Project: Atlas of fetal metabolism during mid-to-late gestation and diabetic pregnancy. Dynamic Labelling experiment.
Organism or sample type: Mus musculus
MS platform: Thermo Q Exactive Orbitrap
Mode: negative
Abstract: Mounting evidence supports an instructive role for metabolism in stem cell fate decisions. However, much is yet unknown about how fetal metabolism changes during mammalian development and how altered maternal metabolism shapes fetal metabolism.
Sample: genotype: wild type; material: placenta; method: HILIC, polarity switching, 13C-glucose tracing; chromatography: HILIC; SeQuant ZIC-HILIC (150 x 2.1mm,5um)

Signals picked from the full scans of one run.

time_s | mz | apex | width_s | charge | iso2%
1240 | 156.9549 | 1.7e4 | 59 | - | -
1240 | 652.7577 | 1.2e4 | 369 | - | -
1240 | 220.9473 | 1.1e4 | 373 | - | -
1240 | 117.0193 | 8.8e3 | 26 | - | -
1240 | 238.8687 | 8.7e3 | 16 | - | -
1247 | 269.2475 | 1.0e4 | 65 | - | -
1250 | 136.9474 | 2.5e4 | 395 | - | -
1250 | 270.8923 | 1.9e4 | 312 | - | -
1250 | 330.8581 | 1.7e4 | 409 | - | -
1250 | 355.0964 | 9.8e3 | 23 | - | -
1253 | 194.9632 | 2.8e4 | 332 | - | -
1253 | 352.8815 | 2.6e4 | 289 | - | -
1253 | 492.8327 | 2.4e4 | 342 | - | -
1253 | 411.0876 | 1.6e4 | 88 | - | -
1253 | 155.1061 | 1.2e4 | 137 | - | -
1257 | 94.0074 | 2.5e4 | 275 | - | -
1257 | 447.9940 | 2.4e4 | 328 | - | -
1257 | 392.8740 | 2.1e4 | 295 | - | -
1257 | 76.9809 | 2.1e4 | 278 | - | -
1257 | 552.7990 | 1.9e4 | 312 | - | -
1257 | 366.8491 | 1.4e4 | 82 | - | -
1257 | 161.0816 | 1.4e4 | 262 | - | -
1257 | 432.8965 | 1.3e4 | 380 | - | -
1257 | 166.0469 | 1.1e4 | 36 | - | -
1257 | 158.0708 | 1.0e4 | 53 | - | -
1260 | 191.0182 | 1.1e5 | 147 | - | -
1260 | 392.8615 | 6.1e4 | 443 | - | -
1260 | 332.8950 | 3.6e4 | 432 | - | -
1260 | 566.8378 | 3.1e4 | 299 | - | -
1260 | 488.8610 | 2.9e4 | 305 | - | -
1260 | 430.8579 | 2.2e4 | 262 | - | -
1260 | 354.9016 | 1.7e4 | 316 | - | -
1260 | 206.0669 | 1.1e4 | 52 | - | -
1260 | 118.0031 | 8.7e3 | 49 | - | -
1263 | 156.9550 | 1.8e4 | 98 | - | -
1263 | 662.8261 | 1.0e4 | 13 | - | -
1266 | 330.9200 | 4.1e4 | 375 | - | -
1266 | 251.9459 | 3.8e4 | 379 | - | -
1266 | 370.8917 | 3.2e4 | 275 | - | -
1266 | 484.8771 | 2.9e4 | 72 | - | -
